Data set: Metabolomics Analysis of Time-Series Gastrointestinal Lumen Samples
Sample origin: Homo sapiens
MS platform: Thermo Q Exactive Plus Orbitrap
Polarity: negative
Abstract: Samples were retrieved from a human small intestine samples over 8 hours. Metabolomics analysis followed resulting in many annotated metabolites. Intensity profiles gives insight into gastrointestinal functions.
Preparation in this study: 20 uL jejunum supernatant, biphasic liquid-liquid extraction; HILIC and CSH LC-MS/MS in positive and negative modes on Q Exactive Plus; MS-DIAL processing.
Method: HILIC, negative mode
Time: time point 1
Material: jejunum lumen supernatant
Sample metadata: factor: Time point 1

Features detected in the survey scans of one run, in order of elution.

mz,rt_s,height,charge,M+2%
99.0071,347,1.1e5,-,-
129.0177,347,2.6e5,-,-
101.0227,348,6.9e4,-,-
329.0632,348,5.9e4,-,-
157.0351,348,9.8e4,-,-
293.0868,348,5.4e4,-,-
126.8793,348,1.3e5,-,-
115.9190,349,9.2e4,-,-
140.9843,349,1.3e5,-,-
136.9081,349,1.0e5,-,-
180.8981,349,1.8e5,-,-
102.9551,349,1.1e5,-,-
115.9190,350,1.0e5,-,-
146.9369,352,5.1e5,-,-
140.9843,352,1.3e5,-,-
116.9268,352,3.6e5,-,-
84.0074,352,1.1e5,-,-
342.2383,352,6.9e4,1,-
61.9868,353,3.5e5,-,-
339.0918,354,5.0e4,-,-
311.1389,355,2.0e5,1,-
481.2425,355,1.8e5,1,6
140.9844,355,1.4e5,-,-
115.9190,355,8.0e4,-,-
116.9268,355,3.4e5,-,-
102.9551,355,1.1e5,-,-
129.0176,355,9.5e4,-,-
126.8793,356,1.2e5,-,-
199.0364,357,1.3e5,1,33
209.0653,357,9.7e4,1,-
112.9839,357,5.2e5,-,-
146.9369,357,4.7e5,-,-
61.9868,357,3.6e5,-,-
342.2384,358,4.7e5,1,-
378.2149,358,5.5e4,1,28
299.0971,358,7.2e4,-,-
289.0684,358,1.2e5,-,-
374.2103,358,7.2e4,1,-
129.0176,359,9.0e4,-,-
102.9551,359,1.1e5,-,-
